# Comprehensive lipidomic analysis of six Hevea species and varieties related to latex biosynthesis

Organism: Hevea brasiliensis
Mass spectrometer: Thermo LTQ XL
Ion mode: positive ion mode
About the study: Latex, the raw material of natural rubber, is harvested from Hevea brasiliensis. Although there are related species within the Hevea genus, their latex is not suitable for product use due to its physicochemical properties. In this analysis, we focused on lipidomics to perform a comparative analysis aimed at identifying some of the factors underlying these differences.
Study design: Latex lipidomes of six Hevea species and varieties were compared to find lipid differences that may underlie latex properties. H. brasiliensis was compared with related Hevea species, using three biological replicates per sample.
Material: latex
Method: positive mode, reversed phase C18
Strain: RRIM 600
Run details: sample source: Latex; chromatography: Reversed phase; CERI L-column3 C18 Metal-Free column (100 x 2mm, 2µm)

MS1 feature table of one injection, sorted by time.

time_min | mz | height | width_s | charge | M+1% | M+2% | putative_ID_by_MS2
18.93 | 603.5 | 3.5e4 | 36 | 1 | 50 | - |
18.93 | 745.5 | 1.0e4 | 41 | 1 | 57 | - |
18.93 | 746.6 | 8.5e3 | 16 | 1 | 43 | - |
18.99 | 723.5 | 2.6e4 | 36 | 1 | 50 | - |
19.06 | 792.6 | 1.3e4 | 16 | - | - | - |
19.13 | 427.2 | 2.5e4 | 16 | - | - | - |
19.13 | 913.7 | 1.7e4 | 29 | 1 | 40 | - |
19.20 | 667.5 | 1.1e4 | 16 | - | - | - |
19.20 | 645.5 | 1.0e4 | 16 | 1 | 38 | - |
19.20 | 341.1 | 8.3e3 | 31 | - | - | - |
19.20 | 925.7 | 7.0e3 | 16 | - | - | - |
19.60 | 664.4 | 2.2e5 | 16 | - | - | - |
19.60 | 708.5 | 1.9e5 | 16 | - | - | - |
19.60 | 788.6 | 2.9e4 | 15 | - | - | - | PC 36:1, C44H86NO8P [M+H]+
19.60 | 969.6 | 2.8e4 | 19 | - | - | - |
19.60 | 613.5 | 1.3e4 | 27 | - | - | - |
19.73 | 1342.9 | 4.9e5 | 15 | 1 | 93 | - |
19.73 | 607.4 | 4.1e5 | 15 | 1 | 42 | 10 |
19.73 | 685.4 | 3.4e5 | 19 | 1 | 48 | 10 |
19.73 | 680.5 | 3.3e5 | 15 | 1 | 50 | 14 |
19.73 | 1371.0 | 2.7e5 | 11 | 1 | 88 | - |
19.73 | 701.4 | 1.5e5 | 19 | 1 | 49 | 6 |
19.73 | 639.5 | 8.8e4 | 23 | 1 | 39 | - |
19.73 | 551.3 | 8.7e4 | 11 | 1 | 31 | - |
19.73 | 337.3 | 7.0e4 | 19 | 1 | 19 | - |
19.73 | 663.5 | 6.4e4 | 15 | 1 | 29 | - |
19.73 | 1325.9 | 5.9e4 | 11 | - | - | - |
19.73 | 694.5 | 5.3e4 | 19 | 1 | 46 | - |
19.73 | 663.6 | 3.8e4 | 15 | 1 | 50 | - |
19.73 | 663.6 | 3.5e4 | 15 | 1 | 53 | - |
19.73 | 663.5 | 3.4e4 | 15 | 1 | 56 | - |
19.73 | 655.5 | 3.1e4 | 19 | 1 | 31 | - |
19.73 | 599.5 | 3.1e4 | 19 | 1 | 45 | - |
19.73 | 664.5 | 3.0e4 | 15 | - | - | - |
19.73 | 736.5 | 2.7e4 | 19 | 1 | 56 | - |
19.73 | 663.6 | 2.3e4 | 15 | 1 | 58 | - |
19.73 | 663.6 | 2.2e4 | 15 | 1 | 60 | - |
19.73 | 664.4 | 2.1e4 | 15 | - | - | - |
19.73 | 634.5 | 2.0e4 | 19 | - | - | - |
19.73 | 1129.9 | 1.9e4 | 19 | - | - | - |
19.73 | 723.5 | 1.9e4 | 15 | - | - | - |
19.73 | 664.5 | 1.9e4 | 11 | - | - | - |
19.73 | 495.3 | 1.6e4 | 23 | - | - | - |
19.73 | 663.6 | 1.6e4 | 15 | - | - | - |
19.73 | 662.6 | 1.5e4 | 19 | - | - | - |
19.73 | 724.5 | 1.5e4 | 19 | - | - | - |
19.73 | 1303.0 | 1.5e4 | 19 | - | - | - |
19.73 | 708.4 | 1.4e4 | 19 | - | - | - |
19.73 | 1106.6 | 1.3e4 | 19 | - | - | - |
19.73 | 663.2 | 1.2e4 | 27 | - | - | - |
19.73 | 736.5 | 1.2e4 | 23 | - | - | - |
19.73 | 1146.6 | 9.0e3 | 27 | - | - | - |
19.78 | 663.5 | 5.9e6 | 11 | 1 | 0 | 14 |
19.78 | 664.5 | 2.8e6 | 15 | 1 | 30 | 5 |
19.78 | 708.5 | 2.1e6 | 15 | 1 | 63 | 15 |
19.78 | 663.1 | 9.6e3 | 15 | - | - | - |
19.78 | 341.1 | 7.5e3 | 31 | - | - | - |
19.85 | 605.5 | 3.1e4 | 32 | 1 | 44 | - |
19.85 | 725.5 | 2.0e4 | 35 | - | - | - |
19.85 | 720.6 | 1.5e4 | 24 | - | - | - |
19.98 | 747.5 | 7.0e3 | 33 | - | - | - |
20.12 | 647.5 | 1.7e4 | 16 | 1 | 44 | - |
20.12 | 669.5 | 9.6e3 | 16 | - | - | - |
20.19 | 429.1 | 1.8e4 | 21 | 1 | 35 | - |
20.19 | 684.2 | 7.4e3 | 16 | - | - | - |
20.19 | 359.0 | 7.1e3 | 53 | - | - | - |
20.26 | 281.1 | 7.1e3 | 25 | - | - | - |
20.33 | 665.5 | 7.2e4 | 20 | 1 | 12 | - |
20.33 | 685.4 | 2.3e4 | 20 | 1 | 52 | - |
20.46 | 852.7 | 7.5e3 | 16 | - | - | - |
20.53 | 615.5 | 8.8e4 | 16 | 1 | 41 | 9 |
20.53 | 313.3 | 3.7e4 | 16 | 1 | 15 | - |
20.53 | 575.5 | 3.5e4 | 20 | 1 | 35 | - |
20.53 | 631.5 | 2.1e4 | 16 | - | - | - |
20.53 | 610.5 | 1.8e4 | 16 | 1 | 34 | - |
20.53 | 830.7 | 7.0e3 | 16 | - | - | - |
20.67 | 641.5 | 2.1e5 | 20 | 1 | 43 | 12 |
20.67 | 337.3 | 1.0e5 | 20 | 1 | 22 | - |
20.67 | 339.3 | 1.0e5 | 16 | 1 | 16 | - |
20.67 | 657.5 | 6.4e4 | 16 | 1 | 39 | - |
20.67 | 636.6 | 5.2e4 | 16 | 1 | 41 | 26 |
20.67 | 664.6 | 4.8e4 | 12 | - | - | - |
20.67 | 619.5 | 1.7e4 | 20 | 1 | 46 | - |
20.67 | 263.2 | 1.2e4 | 24 | - | - | - |
20.73 | 601.5 | 8.4e4 | 20 | 1 | 42 | - |
21.01 | 341.3 | 7.2e3 | 25 | - | - | - |
21.08 | 866.7 | 2.7e4 | 21 | 1 | 63 | - |
21.08 | 844.7 | 2.6e4 | 21 | 1 | 60 | - |
21.08 | 682.6 | 1.6e4 | 21 | 1 | 49 | - |
21.15 | 928.8 | 2.0e4 | 12 | 1 | 53 | - |
21.15 | 900.7 | 9.3e3 | 16 | - | - | - |
21.15 | 629.5 | 7.1e3 | 16 | - | - | - |
21.21 | 415.0 | 7.8e3 | 143 | - | - | - |
21.28 | 429.1 | 1.5e4 | 33 | 1 | 24 | - |
21.28 | 503.1 | 1.4e4 | 16 | 1 | 35 | - |
21.28 | 341.1 | 8.5e3 | 37 | - | - | - |
21.28 | 759.2 | 8.3e3 | 16 | - | - | - |
21.28 | 551.5 | 7.1e3 | 25 | - | - | - |
21.35 | 784.7 | 1.5e4 | 16 | 1 | 41 | - |
21.35 | 756.6 | 1.0e4 | 20 | - | - | - |
21.35 | 497.2 | 7.0e3 | 245 | - | - | - |
21.42 | 633.5 | 1.4e4 | 25 | - | - | - |
21.42 | 761.6 | 8.1e3 | 16 | - | - | - |
21.42 | 640.6 | 7.8e3 | 33 | - | - | - |
21.49 | 617.5 | 5.6e4 | 16 | 1 | 45 | 9 |
21.49 | 313.3 | 2.3e4 | 21 | - | - | - |
21.49 | 577.5 | 2.2e4 | 20 | 1 | 42 | - |
21.49 | 612.6 | 1.0e4 | 16 | - | - | - |
21.56 | 339.3 | 1.4e5 | 20 | 1 | 21 | - | C21H39O3+
21.56 | 656.6 | 1.4e4 | 16 | - | - | - |
21.56 | 848.7 | 8.8e3 | 20 | - | - | - |
21.62 | 419.4 | 1.0e4 | 16 | - | - | - |
21.62 | 475.4 | 8.6e3 | 16 | - | - | - |
21.62 | 858.7 | 8.5e3 | 20 | - | - | - |
21.62 | 880.7 | 7.2e3 | 12 | - | - | - |
21.62 | 621.5 | 7.0e3 | 24 | 1 | 33 | - |
21.62 | 223.1 | 6.7e3 | 98 | - | - | - |
21.69 | 666.6 | 5.1e4 | 24 | 1 | 47 | 9 |
21.76 | 643.5 | 2.3e5 | 24 | 1 | 40 | 8 |
21.76 | 603.5 | 1.0e5 | 29 | 1 | 48 | 9 |
21.76 | 341.3 | 8.2e4 | 20 | 1 | 26 | - |
21.76 | 337.3 | 7.4e4 | 20 | 1 | 23 | - |
21.76 | 638.6 | 5.8e4 | 24 | 1 | 49 | - | DG 36:2, C39H72O5 [M+NH4]+
21.76 | 659.5 | 5.6e4 | 29 | 1 | 45 | 9 |
21.76 | 263.2 | 1.1e4 | 12 | - | - | - |
21.90 | 716.2 | 7.5e3 | 164 | - | - | - |
21.90 | 790.4 | 7.1e3 | 41 | - | - | - |
22.10 | 778.7 | 2.5e4 | 12 | - | - | - |
22.10 | 750.6 | 2.2e4 | 25 | 1 | 56 | - |
22.10 | 673.6 | 2.1e4 | 16 | - | - | - |
22.10 | 926.8 | 1.5e4 | 16 | 1 | 65 | - |
22.10 | 881.7 | 9.7e3 | 25 | - | - | - |
22.17 | 859.6 | 2.6e4 | 16 | 1 | 39 | - |
22.17 | 355.1 | 2.0e4 | 29 | 1 | 21 | - |
22.17 | 670.6 | 1.8e4 | 16 | - | - | - |
22.17 | 854.7 | 1.7e4 | 12 | 1 | 64 | - |
22.17 | 882.7 | 1.1e4 | 20 | - | - | - |
22.17 | 894.7 | 8.5e3 | 16 | - | - | - |
22.17 | 692.6 | 8.4e3 | 16 | - | - | - |
22.24 | 832.2 | 2.1e4 | 16 | 1 | 82 | - |
22.24 | 341.1 | 9.4e3 | 73 | - | - | - |
22.24 | 503.1 | 8.8e3 | 33 | - | - | - |
22.24 | 872.7 | 7.9e3 | 16 | 1 | 68 | - |
22.24 | 682.6 | 7.9e3 | 16 | - | - | - |
22.24 | 577.1 | 7.5e3 | 16 | - | - | - |
22.24 | 415.1 | 6.9e3 | 29 | - | - | - |
22.31 | 883.2 | 1.0e4 | 103 | 1 | 61 | - |
22.44 | 812.7 | 1.4e4 | 21 | 1 | 50 | - |
22.44 | 784.7 | 8.7e3 | 21 | - | - | - |
22.51 | 570.4 | 1.8e4 | 16 | - | - | - |
22.58 | 640.6 | 5.6e4 | 16 | 1 | 38 | - |
22.65 | 645.5 | 1.9e5 | 16 | - | - | - |
22.65 | 605.5 | 9.7e4 | 16 | 1 | 44 | 9 |
22.65 | 339.3 | 9.1e4 | 16 | - | - | - |
22.65 | 341.3 | 7.9e4 | 16 | 1 | 27 | - |
22.65 | 661.5 | 5.6e4 | 16 | 1 | 42 | 9 |
22.65 | 668.6 | 4.5e4 | 16 | 1 | 47 | - |
22.65 | 942.8 | 3.1e4 | 16 | 1 | 61 | - |
22.65 | 970.8 | 2.9e4 | 29 | 1 | 77 | - |
22.65 | 647.5 | 1.6e4 | 16 | - | - | - |
22.65 | 968.8 | 1.2e4 | 12 | - | - | - |
22.65 | 1268.1 | 9.6e3 | 25 | 1 | 85 | - |
22.72 | 685.7 | 3.2e4 | 16 | 1 | 25 | - |
22.72 | 706.6 | 2.7e4 | 16 | 1 | 46 | - |
22.78 | 836.7 | 7.1e3 | 16 | - | - | - |
22.92 | 861.7 | 2.9e5 | 20 | 1 | 64 | 17 |
22.92 | 856.7 | 2.5e5 | 20 | 1 | 60 | 19 |
22.92 | 884.7 | 2.0e5 | 20 | 1 | 57 | 17 |
22.92 | 877.6 | 1.0e5 | 20 | 1 | 55 | 17 |
22.92 | 397.4 | 6.3e4 | 20 | 1 | 33 | - |
22.92 | 671.6 | 1.1e4 | 20 | 1 | 47 | - |
22.92 | 870.7 | 8.8e3 | 16 | - | - | - |
22.99 | 906.3 | 3.5e4 | 16 | 1 | 74 | - |
22.99 | 908.3 | 2.8e4 | 12 | - | - | - |
22.99 | 429.1 | 2.1e4 | 24 | - | - | - |
22.99 | 727.5 | 9.0e3 | 16 | 1 | 43 | - |
22.99 | 503.1 | 8.6e3 | 20 | - | - | - |
22.99 | 281.1 | 7.4e3 | 37 | - | - | - |
23.12 | 882.7 | 1.8e4 | 20 | 1 | 54 | - |
23.12 | 904.7 | 1.7e4 | 12 | - | - | - |
23.12 | 1072.8 | 9.0e3 | 16 | - | - | - |
23.26 | 647.4 | 1.8e5 | 16 | 1 | 43 | - |
23.26 | 648.4 | 8.6e4 | 16 | - | - | - |
23.39 | 647.4 | 1.2e5 | 15 | 1 | 35 | - |
23.39 | 647.4 | 1.2e5 | 15 | 1 | 35 | - |
23.39 | 647.3 | 1.1e5 | 15 | 1 | 41 | - |
23.39 | 647.3 | 5.7e4 | 15 | 1 | 66 | - |
23.39 | 647.3 | 5.5e4 | 19 | 1 | 65 | - |
23.39 | 647.3 | 4.0e4 | 15 | 1 | 55 | - |
23.39 | 647.2 | 3.1e4 | 15 | 1 | 50 | - |
23.39 | 647.2 | 3.1e4 | 15 | 1 | 50 | - |
23.39 | 647.1 | 2.8e4 | 19 | 1 | 56 | - |
23.39 | 648.4 | 2.6e4 | 15 | - | - | - |
23.39 | 647.2 | 2.5e4 | 15 | 1 | 62 | - |
23.39 | 647.1 | 2.1e4 | 15 | - | - | - |
23.39 | 647.1 | 2.1e4 | 19 | - | - | - |
23.39 | 1106.7 | 1.6e4 | 23 | - | - | - |
23.39 | 647.0 | 1.6e4 | 15 | - | - | - |
23.39 | 1146.6 | 9.3e3 | 35 | - | - | - |
23.45 | 647.5 | 1.8e7 | 15 | 1 | 0 | 11 | C42H64O3P+
23.45 | 647.7 | 5.5e4 | 15 | - | - | - |
23.45 | 648.4 | 5.0e4 | 15 | - | - | - |
23.45 | 648.5 | 4.7e4 | 12 | - | - | - |
23.45 | 648.4 | 4.7e4 | 23 | - | - | - |
23.45 | 647.7 | 4.5e4 | 15 | - | - | - |
23.45 | 647.7 | 4.5e4 | 15 | - | - | - |
23.45 | 647.7 | 4.5e4 | 15 | - | - | - |
23.45 | 647.7 | 4.4e4 | 15 | - | - | - |
23.45 | 647.7 | 4.2e4 | 15 | - | - | - |
23.45 | 347.2 | 4.2e4 | 15 | - | - | - |
23.45 | 591.4 | 4.1e4 | 15 | - | - | - |
23.45 | 403.2 | 3.9e4 | 15 | - | - | - |
23.45 | 647.8 | 3.5e4 | 15 | - | - | - |
23.45 | 647.8 | 3.3e4 | 15 | - | - | - |
23.45 | 648.3 | 3.2e4 | 15 | - | - | - |
23.45 | 1129.9 | 2.8e4 | 23 | - | - | - |
23.45 | 355.2 | 2.7e4 | 15 | - | - | - |
23.45 | 648.3 | 2.5e4 | 15 | - | - | - |
23.45 | 648.2 | 2.3e4 | 15 | - | - | - |
23.45 | 648.3 | 2.1e4 | 15 | - | - | - |
23.45 | 647.1 | 2.1e4 | 15 | - | - | - |
23.45 | 501.3 | 2.0e4 | 15 | - | - | - |
23.45 | 239.1 | 1.9e4 | 15 | - | - | - |
23.45 | 647.1 | 1.9e4 | 15 | - | - | - |
23.45 | 647.1 | 1.8e4 | 15 | - | - | - |
23.45 | 647.0 | 1.7e4 | 15 | - | - | - |
23.45 | 459.3 | 1.7e4 | 15 | - | - | - |
23.45 | 647.0 | 1.5e4 | 15 | - | - | - |
23.45 | 647.0 | 1.5e4 | 15 | - | - | - |
23.45 | 648.2 | 1.5e4 | 15 | - | - | - |
23.45 | 664.5 | 1.4e4 | 59 | - | - | - |
23.45 | 646.9 | 1.1e4 | 15 | - | - | - |
23.45 | 646.9 | 9.7e3 | 15 | - | - | - |
23.51 | 647.5 | 1.2e7 | 15 | 1 | 0 | 17 | C42H64O3P+
23.51 | 648.5 | 5.3e6 | 12 | 1 | 39 | 6 |
23.51 | 853.6 | 7.9e4 | 16 | - | - | - |
23.58 | 647.5 | 5.8e6 | 19 | 1 | 1 | - | C42H64O3P+
23.58 | 837.7 | 1.7e5 | 16 | 1 | 66 | - |
23.58 | 832.7 | 1.3e5 | 16 | 1 | 64 | - |
23.58 | 940.8 | 1.7e4 | 19 | - | - | - |
23.58 | 883.2 | 1.1e4 | 87 | - | - | - |
23.65 | 369.4 | 8.3e3 | 19 | - | - | - |
23.71 | 863.7 | 4.4e5 | 19 | 1 | 58 | 20 |
23.71 | 858.7 | 4.0e5 | 15 | 1 | 57 | 26 | C53H96NO7+
23.71 | 886.7 | 2.8e5 | 19 | 1 | 55 | 17 |
23.71 | 879.6 | 1.4e5 | 15 | 1 | 64 | - |
23.71 | 397.4 | 1.2e5 | 19 | 1 | 29 | - |
23.71 | 980.3 | 6.6e4 | 15 | 1 | 89 | - |
23.71 | 818.7 | 5.6e4 | 15 | 1 | 53 | 21 |
23.71 | 846.7 | 4.5e4 | 15 | 1 | 65 | - |
23.71 | 741.7 | 2.6e4 | 15 | 1 | 68 | - |
23.71 | 712.7 | 1.9e4 | 15 | 1 | 52 | - |
23.71 | 429.1 | 1.7e4 | 19 | - | - | - |
23.71 | 427.3 | 1.3e4 | 11 | - | - | - |
23.71 | 673.6 | 1.2e4 | 15 | - | - | - |
23.71 | 341.1 | 8.0e3 | 36 | - | - | - |
23.77 | 1074.8 | 2.7e4 | 16 | 1 | 73 | 24 |
23.77 | 503.1 | 1.2e4 | 23 | - | - | - |
23.77 | 1079.8 | 9.6e3 | 15 | - | - | - |
23.83 | 647.5 | 1.2e6 | 23 | - | - | - | C42H64O3P+
23.97 | 884.7 | 2.6e4 | 12 | 1 | 52 | - |
23.97 | 906.7 | 2.3e4 | 16 | 1 | 63 | - |
23.97 | 1010.8 | 1.5e4 | 12 | 1 | 91 | - |
23.97 | 1038.8 | 1.2e4 | 12 | - | - | - |
23.97 | 1229.9 | 9.3e3 | 37 | 1 | 84 | - |
24.04 | 699.6 | 7.1e4 | 16 | 1 | 37 | - |
24.04 | 721.6 | 8.5e3 | 21 | - | - | - |
24.04 | 808.2 | 7.9e3 | 44 | - | - | - |
24.17 | 851.7 | 1.4e4 | 25 | 1 | 70 | - |
24.31 | 1050.8 | 1.3e4 | 16 | - | - | - |
24.38 | 1054.3 | 1.1e5 | 12 | 1 | 96 | - |
24.38 | 1224.9 | 1.1e4 | 45 | 1 | 74 | - |
24.38 | 503.1 | 1.0e4 | 20 | - | - | - |
24.38 | 281.1 | 7.9e3 | 73 | - | - | - |
24.45 | 1076.8 | 4.5e4 | 20 | 1 | 54 | 25 |
24.45 | 1081.8 | 1.9e4 | 20 | 1 | 61 | - |
24.52 | 865.7 | 6.0e5 | 12 | 1 | 62 | 18 |
24.52 | 861.7 | 3.4e5 | 16 | 1 | 26 | 6 |
24.52 | 889.8 | 2.5e5 | 16 | 1 | 26 | 4 |
24.52 | 881.7 | 1.8e5 | 16 | 1 | 55 | 22 |
24.52 | 397.4 | 1.7e5 | 16 | 1 | 28 | - |
24.52 | 429.3 | 2.4e4 | 16 | - | - | - |
24.52 | 874.7 | 2.0e4 | 16 | 1 | 75 | - |
24.52 | 950.7 | 1.8e4 | 16 | - | - | - |
24.52 | 916.7 | 1.3e4 | 16 | - | - | - |
24.52 | 1200.9 | 7.0e3 | 29 | - | - | - |
24.58 | 750.6 | 6.2e4 | 20 | - | - | - |
24.58 | 751.6 | 5.2e4 | 16 | 1 | 40 | - |
24.58 | 768.7 | 3.6e4 | 12 | 1 | 67 | - |
24.58 | 789.6 | 2.0e4 | 20 | - | - | - |
24.58 | 935.7 | 1.3e4 | 16 | - | - | - |
24.65 | 719.6 | 2.5e5 | 20 | 1 | 27 | 4 |
24.65 | 673.6 | 1.8e5 | 16 | 1 | 52 | 13 |
24.65 | 413.3 | 1.3e5 | 20 | 1 | 31 | - |
24.65 | 711.5 | 6.3e4 | 16 | 1 | 42 | - |
24.65 | 453.3 | 6.2e4 | 16 | 1 | 31 | - |
24.65 | 481.4 | 3.6e4 | 16 | 1 | 33 | - |
24.65 | 467.4 | 2.8e4 | 12 | 1 | 22 | - |
24.65 | 704.6 | 2.7e4 | 25 | 1 | 42 | - |
24.65 | 205.2 | 2.6e4 | 16 | - | - | - |
24.65 | 591.5 | 2.5e4 | 12 | 1 | 31 | - |
24.65 | 549.4 | 1.7e4 | 16 | - | - | - |
24.65 | 749.6 | 1.4e4 | 20 | - | - | - |
24.65 | 1227.9 | 1.4e4 | 37 | - | - | - |
24.65 | 205.1 | 1.2e4 | 20 | - | - | - |
24.65 | 746.5 | 9.9e3 | 12 | - | - | - |
24.65 | 219.1 | 9.8e3 | 20 | - | - | - |
24.65 | 1129.9 | 9.0e3 | 74 | - | - | - |
24.65 | 535.4 | 7.9e3 | 16 | - | - | - |
24.65 | 203.1 | 7.8e3 | 24 | - | - | - |
24.72 | 690.6 | 3.0e5 | 16 | 1 | 61 | 15 | C46H76NO3+
24.72 | 695.5 | 8.3e4 | 16 | 1 | 51 | 11 |
24.72 | 1231.9 | 1.9e4 | 41 | 1 | 78 | - |
24.72 | 537.4 | 1.2e4 | 25 | - | - | - |
24.72 | 411.3 | 9.3e3 | 24 | - | - | - |
24.79 | 1063.9 | 8.2e3 | 12 | - | - | - |
24.86 | 1036.8 | 1.2e4 | 16 | 1 | 77 | - |
24.99 | 1128.3 | 1.3e5 | 12 | 1 | 99 | - |
24.99 | 914.8 | 4.0e4 | 24 | 1 | 67 | - |
24.99 | 732.6 | 2.7e4 | 16 | 1 | 53 | - |
24.99 | 1052.8 | 1.6e4 | 16 | 1 | 64 | - |
24.99 | 427.3 | 1.6e4 | 16 | - | - | - |
24.99 | 1226.9 | 1.5e4 | 49 | - | - | - |
24.99 | 1030.8 | 1.2e4 | 16 | - | - | - |
24.99 | 902.8 | 9.7e3 | 16 | - | - | - |
24.99 | 1243.4 | 7.1e3 | 16 | - | - | - |
25.06 | 886.8 | 5.6e4 | 16 | 1 | 70 | - |
25.06 | 809.7 | 1.6e4 | 16 | 1 | 78 | - |
25.06 | 1119.4 | 7.3e3 | 16 | - | - | - |
25.13 | 1078.8 | 2.8e4 | 20 | 1 | 71 | - |
25.13 | 1083.8 | 1.4e4 | 20 | 1 | 73 | - |
25.13 | 371.1 | 7.9e3 | 82 | - | - | - |
25.20 | 933.7 | 2.9e4 | 16 | - | - | - |
25.26 | 1233.9 | 1.9e4 | 20 | 1 | 49 | - |
25.26 | 1228.9 | 1.7e4 | 37 | 1 | 72 | - |
25.33 | 1008.8 | 4.5e5 | 16 | 1 | 63 | 22 |
25.33 | 980.8 | 1.9e5 | 20 | 1 | 66 | 22 |
25.33 | 985.7 | 1.2e5 | 20 | 1 | 62 | 24 |
25.33 | 1001.7 | 9.8e4 | 20 | 1 | 65 | 26 |
25.33 | 291.2 | 2.3e4 | 12 | - | - | - |
25.33 | 655.5 | 1.8e4 | 20 | - | - | - |
25.33 | 697.2 | 1.3e4 | 304 | - | - | - |
25.40 | 963.7 | 5.2e5 | 20 | 1 | 83 | 27 |
25.40 | 893.7 | 5.4e4 | 16 | 1 | 56 | - |
25.40 | 389.3 | 5.0e4 | 16 | - | - | - |
25.40 | 888.8 | 4.8e4 | 16 | 1 | 57 | - |
25.40 | 916.8 | 3.5e4 | 16 | 1 | 68 | - |
25.40 | 371.1 | 1.1e4 | 69 | - | - | - |
25.40 | 397.4 | 1.1e4 | 28 | - | - | - |
25.40 | 1062.9 | 1.0e4 | 20 | - | - | - |
25.40 | 619.5 | 7.4e3 | 20 | - | - | - |
25.47 | 720.6 | 3.2e5 | 16 | 1 | 48 | - |
25.47 | 692.6 | 2.7e5 | 16 | - | - | - | C46H78NO3+
25.47 | 675.6 | 1.3e5 | 16 | 1 | 41 | - |
25.47 | 694.6 | 1.1e5 | 16 | 1 | 53 | 18 |
25.47 | 666.6 | 1.0e5 | 16 | 1 | 47 | - |
25.47 | 415.3 | 7.9e4 | 16 | - | - | - |
25.47 | 649.6 | 6.1e4 | 16 | 1 | 54 | - |
25.47 | 697.6 | 5.4e4 | 16 | - | - | - |
25.47 | 455.4 | 4.2e4 | 16 | - | - | - |
25.47 | 713.5 | 4.1e4 | 16 | 1 | 39 | - |
25.47 | 671.5 | 3.3e4 | 16 | - | - | - |
25.47 | 429.3 | 3.0e4 | 16 | - | - | - |
25.47 | 469.4 | 2.5e4 | 12 | - | - | - |
25.47 | 687.5 | 1.9e4 | 24 | - | - | - |
25.47 | 706.6 | 1.8e4 | 20 | 1 | 41 | - |
25.47 | 443.4 | 1.8e4 | 16 | - | - | - |
25.47 | 593.5 | 1.4e4 | 16 | - | - | - |
25.47 | 551.5 | 1.1e4 | 20 | - | - | - |
25.47 | 205.1 | 1.1e4 | 20 | - | - | - |
25.47 | 263.2 | 1.0e4 | 20 | - | - | - |
25.47 | 219.1 | 1.0e4 | 16 | - | - | - |
25.47 | 341.1 | 9.6e3 | 45 | - | - | - |
25.47 | 748.6 | 7.4e3 | 12 | - | - | - |
25.53 | 1202.3 | 1.5e5 | 12 | 1 | 118 | - |
25.53 | 994.8 | 1.4e4 | 24 | 1 | 76 | - |
25.53 | 1318.4 | 7.0e3 | 20 | - | - | - |
25.60 | 977.7 | 1.7e5 | 16 | 1 | 69 | 25 |
25.60 | 1022.8 | 6.0e4 | 16 | 1 | 75 | 24 |
25.60 | 999.7 | 2.2e4 | 16 | 1 | 76 | - |
25.60 | 1015.7 | 1.7e4 | 16 | - | - | - |
25.60 | 906.7 | 1.2e4 | 12 | - | - | - |
25.60 | 1192.4 | 9.8e3 | 16 | 1 | 95 | - |
25.74 | 935.7 | 1.1e5 | 28 | 1 | 69 | 18 |
25.74 | 952.8 | 3.1e4 | 24 | - | - | - |
25.74 | 957.7 | 1.9e4 | 16 | - | - | - |
25.74 | 973.7 | 1.3e4 | 20 | - | - | - |
25.74 | 1080.9 | 1.3e4 | 20 | 1 | 68 | - |
25.81 | 991.8 | 6.7e4 | 20 | 1 | 68 | 26 |
25.81 | 1036.8 | 2.0e4 | 28 | - | - | - |
25.81 | 734.6 | 1.6e4 | 16 | - | - | - |
25.81 | 403.3 | 7.3e3 | 37 | - | - | - |
25.81 | 698.2 | 6.9e3 | 110 | - | - | - |
25.87 | 1231.0 | 1.1e4 | 24 | - | - | - |
25.87 | 1259.5 | 8.5e3 | 150 | 1 | 61 | - |
25.87 | 1235.9 | 7.8e3 | 20 | - | - | - |
26.01 | 894.8 | 4.5e4 | 20 | 1 | 59 | 19 |
26.01 | 922.8 | 3.3e4 | 16 | - | - | - |
26.01 | 1005.8 | 2.7e4 | 16 | 1 | 57 | - |
26.01 | 1064.9 | 1.9e4 | 20 | 1 | 72 | - |
